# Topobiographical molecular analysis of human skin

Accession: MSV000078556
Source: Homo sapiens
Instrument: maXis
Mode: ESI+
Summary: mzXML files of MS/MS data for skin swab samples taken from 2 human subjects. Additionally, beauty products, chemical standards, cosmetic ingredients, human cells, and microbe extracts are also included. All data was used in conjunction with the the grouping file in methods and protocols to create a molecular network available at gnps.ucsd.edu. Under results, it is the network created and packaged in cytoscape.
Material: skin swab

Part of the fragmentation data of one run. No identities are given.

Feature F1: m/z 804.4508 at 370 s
(105.0687, 362)
(133.0826, 226)
(147.0761, 367)
(148.0832, 254)
(225.1180, 186)
(399.1126, 169)
(787.4571, 1000)
(788.4620, 243)
(801.5109, 283)
(802.4918, 288)

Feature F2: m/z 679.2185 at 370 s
(195.1385, 24)
(196.1146, 23)
(319.1948, 28)
(337.1015, 562)
(337.1979, 32)
(338.1066, 76)
(365.1337, 1000)
(366.1363, 364)
(367.1393, 50)
(677.3618, 68)

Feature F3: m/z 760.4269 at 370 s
(98.0365, 255)
(105.0690, 443)
(147.0783, 377)
(175.0949, 283)
(209.1426, 255)
(297.2078, 321)
(639.3637, 255)
(699.4410, 255)
(743.4261, 1000)
(758.4650, 406)

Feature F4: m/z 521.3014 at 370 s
(105.0676, 1000)
(106.0704, 169)
(225.1231, 236)
(261.1118, 176)
(460.7775, 183)
(461.2805, 139)
(512.8112, 236)
(513.8190, 176)
(515.2896, 251)
(519.3111, 146)

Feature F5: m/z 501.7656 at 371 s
(105.0673, 1000)
(121.0627, 123)
(439.2697, 129)
(483.3283, 162)
(484.3570, 123)
(490.7990, 181)
(491.7996, 133)
(493.7815, 146)
(499.3096, 586)
(499.8120, 327)

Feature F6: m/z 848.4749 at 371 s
(103.0545, 273)
(105.0681, 1000)
(106.0723, 268)
(133.0848, 312)
(147.0768, 400)
(149.0932, 254)
(225.1253, 683)
(507.2750, 220)
(831.4849, 815)
(832.4900, 478)

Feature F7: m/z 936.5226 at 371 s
(105.0691, 1000)
(223.1042, 204)
(225.1258, 546)
(226.1282, 257)
(305.1920, 184)
(337.2023, 230)
(598.7007, 191)
(635.4543, 270)
(919.5552, 447)
(920.5416, 263)

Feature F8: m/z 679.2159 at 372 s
(337.1030, 535)
(337.1997, 48)
(338.1028, 127)
(365.1328, 1000)
(365.2443, 22)
(366.1360, 200)
(367.1397, 42)
(367.2385, 28)
(677.3611, 56)
(677.4244, 27)

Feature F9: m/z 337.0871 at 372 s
(105.0322, 232)
(121.0633, 196)
(149.0254, 232)
(173.1338, 241)
(211.1284, 214)
(288.1571, 196)
(293.0341, 187)
(321.2142, 196)
(335.1248, 1000)
(335.1821, 205)

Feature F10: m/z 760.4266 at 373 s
(105.0688, 1000)
(133.0854, 237)
(177.1136, 183)
(225.1255, 442)
(226.1289, 183)
(373.2099, 219)
(639.3692, 424)
(743.4340, 770)
(744.4370, 691)
(745.4370, 223)

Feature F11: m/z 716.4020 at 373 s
(105.0687, 1000)
(121.0635, 134)
(221.1340, 157)
(225.1275, 149)
(365.1353, 134)
(371.1599, 242)
(595.3435, 248)
(699.4064, 942)
(700.4102, 292)
(701.4105, 140)

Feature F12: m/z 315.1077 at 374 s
(105.0316, 179)
(109.1001, 115)
(149.0582, 1000)
(150.0601, 130)
(160.1271, 75)
(178.0922, 72)
(245.2259, 107)
(263.2362, 89)
(278.2174, 72)
(279.2298, 66)

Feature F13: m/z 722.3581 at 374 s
(302.2054, 429)
(365.1318, 635)
(381.1095, 524)
(525.9318, 460)
(557.4966, 429)
(691.4838, 556)
(701.4875, 540)
(703.5275, 587)
(718.5253, 460)
(719.5328, 1000)

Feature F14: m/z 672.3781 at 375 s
(105.0665, 291)
(163.0726, 365)
(177.1122, 303)
(225.1252, 271)
(349.1749, 430)
(493.2007, 201)
(551.3201, 463)
(655.3833, 1000)
(656.3823, 328)
(657.4752, 561)

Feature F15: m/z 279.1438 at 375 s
(119.0836, 57)
(121.0274, 98)
(121.0982, 58)
(123.1164, 51)
(149.0212, 1000)
(150.0252, 159)
(151.1102, 110)
(165.1226, 75)
(245.2255, 74)
(263.2338, 57)

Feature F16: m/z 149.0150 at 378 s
(93.0311, 110)
(105.0317, 465)
(106.0348, 105)
(107.0436, 63)
(117.0566, 58)
(121.0266, 1000)
(122.0312, 85)
(128.9490, 61)
(129.9511, 66)
(130.0055, 58)

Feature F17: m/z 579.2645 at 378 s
(152.0673, 69)
(177.1648, 69)
(190.1742, 69)
(301.1376, 1000)
(302.1416, 276)
(319.1472, 72)
(365.1266, 94)
(577.2835, 77)
(577.3418, 99)
(577.3935, 113)

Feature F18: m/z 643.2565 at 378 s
(97.0625, 56)
(162.1360, 48)
(177.1145, 50)
(239.3042, 48)
(253.0723, 48)
(365.1323, 1000)
(366.1342, 365)
(401.1609, 50)
(639.4139, 54)
(639.9044, 52)

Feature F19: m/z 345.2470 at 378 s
(101.0586, 64)
(105.0309, 468)
(106.0351, 91)
(129.0532, 154)
(163.0729, 1000)
(164.0787, 180)
(252.2538, 62)
(255.1935, 146)
(327.1954, 123)
(328.1920, 64)

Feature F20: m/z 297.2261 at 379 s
(109.0991, 361)
(117.0889, 194)
(123.1128, 259)
(153.1236, 269)
(155.1416, 214)
(169.1208, 871)
(171.1306, 218)
(261.2140, 218)
(279.2289, 1000)
(280.2346, 282)

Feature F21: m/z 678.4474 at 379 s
(145.0645, 115)
(203.1171, 76)
(310.1860, 84)
(337.1034, 500)
(349.1771, 174)
(351.1703, 107)
(365.1331, 1000)
(366.1347, 180)
(372.1618, 76)
(661.4468, 112)

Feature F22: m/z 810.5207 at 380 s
(119.0851, 464)
(125.0929, 518)
(177.1304, 732)
(191.1240, 482)
(247.2019, 625)
(405.2930, 607)
(481.2102, 500)
(487.2344, 750)
(793.5217, 1000)
(808.4501, 589)

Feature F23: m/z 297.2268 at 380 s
(109.0995, 204)
(123.1148, 176)
(127.1093, 159)
(137.1304, 97)
(155.1426, 175)
(169.1202, 1000)
(170.1242, 167)
(173.1285, 85)
(209.1514, 104)
(279.2299, 491)

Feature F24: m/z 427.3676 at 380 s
(113.9605, 40)
(134.0765, 43)
(209.1132, 62)
(287.2568, 38)
(323.8386, 46)
(323.9265, 41)
(324.3240, 1000)
(325.3272, 365)
(407.3510, 44)
(409.3407, 59)

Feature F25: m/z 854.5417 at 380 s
(121.0655, 642)
(135.0752, 582)
(191.1433, 612)
(227.1333, 358)
(247.2025, 926)
(396.0484, 373)
(595.3295, 746)
(608.9652, 433)
(773.4440, 582)
(837.5455, 1000)

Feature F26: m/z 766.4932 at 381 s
(121.0627, 383)
(121.0983, 346)
(169.1157, 309)
(247.2078, 667)
(248.2094, 481)
(291.2268, 580)
(353.2143, 383)
(685.3724, 420)
(749.5031, 1000)
(750.5030, 358)

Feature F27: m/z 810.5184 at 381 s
(121.0618, 604)
(247.2054, 626)
(248.2039, 451)
(291.2274, 594)
(335.2492, 374)
(365.1427, 484)
(487.2245, 989)
(729.4025, 539)
(793.5305, 1000)
(794.5258, 418)

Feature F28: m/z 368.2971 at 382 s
(91.0589, 84)
(106.0843, 1000)
(107.0861, 226)
(133.0908, 102)
(307.2603, 450)
(308.2627, 116)
(327.1976, 319)
(345.2064, 165)
(350.2990, 174)
(366.1340, 887)

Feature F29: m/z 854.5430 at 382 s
(111.0777, 159)
(135.0871, 177)
(163.0487, 182)
(247.2042, 1000)
(459.2177, 159)
(487.2300, 229)
(611.3188, 241)
(774.4177, 171)
(837.5627, 594)
(838.5551, 218)

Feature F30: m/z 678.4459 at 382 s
(105.0312, 81)
(132.0903, 79)
(247.2019, 111)
(291.2253, 88)
(337.1007, 307)
(338.1071, 164)
(365.1344, 1000)
(366.1378, 142)
(661.4501, 402)
(662.4589, 191)

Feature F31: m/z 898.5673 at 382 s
(131.0800, 338)
(133.0822, 544)
(133.1023, 353)
(145.1028, 647)
(165.0502, 323)
(191.1158, 353)
(247.2032, 1000)
(397.1571, 382)
(714.7958, 367)
(881.5833, 353)

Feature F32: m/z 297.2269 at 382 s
(123.1161, 57)
(141.1255, 126)
(169.1561, 296)
(183.1352, 1000)
(184.1395, 124)
(233.2247, 55)
(251.2338, 583)
(252.2385, 65)
(257.2458, 47)
(279.2278, 197)

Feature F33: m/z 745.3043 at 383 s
(105.0321, 437)
(111.0400, 479)
(123.0401, 634)
(177.0883, 1000)
(177.1068, 845)
(201.1122, 648)
(370.1472, 451)
(379.1484, 451)
(623.2940, 563)
(743.4224, 888)

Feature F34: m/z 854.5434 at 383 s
(91.0494, 448)
(109.0981, 483)
(207.1321, 672)
(247.2044, 1000)
(262.2215, 448)
(283.1907, 465)
(302.8972, 448)
(545.3538, 465)
(837.5507, 879)
(838.5499, 758)

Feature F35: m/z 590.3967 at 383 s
(133.0842, 134)
(135.0787, 110)
(177.1104, 131)
(221.1386, 118)
(277.0966, 123)
(291.2303, 112)
(317.2478, 112)
(447.2558, 227)
(573.3992, 1000)
(574.4010, 433)

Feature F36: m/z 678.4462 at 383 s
(133.0851, 132)
(177.1087, 162)
(221.1395, 118)
(247.2053, 140)
(309.1909, 106)
(337.1020, 446)
(365.1342, 1000)
(366.1353, 175)
(661.4503, 821)
(662.4520, 355)

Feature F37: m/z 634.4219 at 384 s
(133.0828, 145)
(177.1094, 127)
(221.1357, 101)
(247.2033, 102)
(291.2301, 171)
(337.1021, 580)
(338.1046, 147)
(491.2786, 131)
(617.4246, 1000)
(618.4271, 406)

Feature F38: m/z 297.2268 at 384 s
(135.1137, 201)
(137.1292, 153)
(153.1253, 584)
(183.1357, 365)
(233.2258, 297)
(243.2082, 214)
(251.2347, 458)
(261.2190, 375)
(279.2303, 1000)
(280.2335, 206)

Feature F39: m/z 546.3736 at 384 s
(121.0626, 104)
(133.0848, 145)
(177.1067, 197)
(221.1373, 123)
(291.2309, 211)
(337.1062, 142)
(403.2277, 230)
(529.3689, 1000)
(530.3756, 476)
(531.3765, 133)

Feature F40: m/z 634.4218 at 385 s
(133.0841, 228)
(177.1095, 138)
(221.1370, 106)
(247.2034, 134)
(291.2308, 133)
(335.2576, 85)
(337.1016, 391)
(617.4231, 1000)
(618.4250, 437)
(619.4277, 110)

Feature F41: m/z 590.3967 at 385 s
(121.0631, 67)
(133.0839, 99)
(149.0943, 59)
(177.1090, 115)
(221.1385, 73)
(291.2302, 99)
(447.2514, 117)
(573.3977, 1000)
(574.4019, 308)
(575.4072, 95)

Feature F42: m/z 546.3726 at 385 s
(133.0832, 201)
(177.1106, 204)
(221.1346, 78)
(291.2265, 161)
(292.2306, 87)
(297.1605, 78)
(335.2529, 125)
(403.2293, 338)
(529.3738, 1000)
(530.3729, 327)

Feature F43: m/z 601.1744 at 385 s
(133.0839, 739)
(163.0727, 770)
(221.1387, 646)
(261.1101, 631)
(262.1099, 539)
(365.1306, 1000)
(366.1404, 585)
(503.3148, 600)
(593.9126, 585)
(597.4205, 615)

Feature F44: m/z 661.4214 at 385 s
(133.0854, 730)
(177.1087, 1000)
(221.1337, 473)
(265.1608, 399)
(291.2279, 426)
(365.1327, 791)
(366.1395, 378)
(652.9460, 412)
(658.5063, 791)
(659.5048, 297)

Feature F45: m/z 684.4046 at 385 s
(163.0716, 293)
(214.1155, 373)
(331.1684, 360)
(337.1226, 320)
(338.1119, 367)
(347.1673, 540)
(375.1984, 307)
(435.2189, 313)
(597.3242, 1000)
(681.4869, 480)

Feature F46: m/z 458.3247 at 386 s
(133.0829, 200)
(209.1101, 100)
(221.1365, 96)
(227.1281, 138)
(247.2045, 109)
(271.1520, 98)
(315.1775, 722)
(316.1841, 198)
(441.3175, 1000)
(442.3195, 305)

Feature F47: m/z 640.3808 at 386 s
(137.1315, 472)
(141.1136, 506)
(156.0724, 438)
(199.0885, 618)
(243.1457, 427)
(287.1490, 427)
(375.1932, 742)
(553.2978, 1000)
(633.4102, 404)
(637.4593, 427)

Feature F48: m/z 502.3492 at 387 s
(121.0633, 80)
(133.0842, 139)
(177.1096, 90)
(291.2298, 73)
(359.2037, 498)
(360.2051, 83)
(407.3326, 86)
(424.3579, 62)
(485.3445, 1000)
(486.3473, 260)

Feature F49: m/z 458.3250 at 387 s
(133.0837, 138)
(209.1170, 50)
(227.1252, 99)
(247.2002, 55)
(291.2295, 88)
(315.1780, 1000)
(316.1814, 182)
(335.2556, 61)
(441.3172, 779)
(442.3180, 117)

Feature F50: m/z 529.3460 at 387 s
(121.0615, 430)
(133.0831, 918)
(177.1115, 570)
(247.2007, 348)
(291.2280, 800)
(335.2589, 274)
(403.2325, 1000)
(404.2322, 296)
(420.1656, 304)
(526.4314, 341)

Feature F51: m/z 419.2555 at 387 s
(105.0328, 411)
(133.0849, 279)
(163.0750, 1000)
(164.0752, 167)
(166.0863, 178)
(188.1044, 147)
(296.1874, 173)
(330.1770, 147)
(401.2238, 157)
(417.1839, 147)

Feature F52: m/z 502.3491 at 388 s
(133.0845, 138)
(165.0888, 55)
(177.1100, 130)
(291.2284, 166)
(335.2549, 59)
(359.2039, 562)
(360.2078, 91)
(485.3445, 1000)
(486.3492, 328)
(487.3499, 53)

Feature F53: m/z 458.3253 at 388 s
(121.0647, 46)
(133.0842, 171)
(165.0892, 68)
(177.1121, 44)
(209.1153, 62)
(291.2279, 117)
(315.1778, 1000)
(316.1805, 166)
(441.3185, 790)
(442.3215, 135)

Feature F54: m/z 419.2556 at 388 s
(105.0318, 283)
(106.0340, 111)
(143.0695, 73)
(163.0726, 1000)
(164.0776, 122)
(213.1351, 65)
(239.1413, 114)
(273.2489, 65)
(301.1349, 65)
(329.1878, 68)

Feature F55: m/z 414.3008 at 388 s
(107.0477, 59)
(133.0836, 163)
(163.0700, 105)
(165.0878, 192)
(177.1096, 88)
(209.1161, 88)
(271.1506, 1000)
(272.1566, 173)
(397.2916, 185)
(398.2986, 91)

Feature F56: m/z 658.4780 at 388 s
(133.0842, 143)
(265.1618, 207)
(271.2622, 132)
(365.1333, 1000)
(459.2900, 124)
(641.4847, 532)
(642.4760, 207)
(643.4863, 189)
(655.3969, 155)
(656.4941, 562)

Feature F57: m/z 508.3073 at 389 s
(133.0849, 1000)
(166.0868, 391)
(177.1099, 696)
(210.1166, 352)
(243.1476, 383)
(265.1641, 484)
(406.2455, 406)
(421.2170, 375)
(460.1698, 477)
(498.8540, 477)

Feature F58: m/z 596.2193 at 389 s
(105.0319, 385)
(149.0580, 628)
(150.0630, 99)
(163.0732, 1000)
(164.0742, 93)
(193.0836, 267)
(221.1148, 175)
(341.0985, 293)
(342.1024, 89)
(399.1407, 168)

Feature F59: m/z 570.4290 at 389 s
(133.0831, 304)
(177.1109, 183)
(210.1099, 208)
(221.1378, 283)
(271.2614, 158)
(371.2232, 321)
(551.4131, 496)
(553.4281, 1000)
(554.4307, 433)
(568.4423, 392)

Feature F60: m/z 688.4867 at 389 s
(133.0825, 174)
(177.1092, 198)
(221.1366, 118)
(222.1391, 167)
(415.2467, 125)
(503.3054, 1000)
(504.3057, 378)
(505.3051, 125)
(672.4953, 125)
(685.5060, 146)
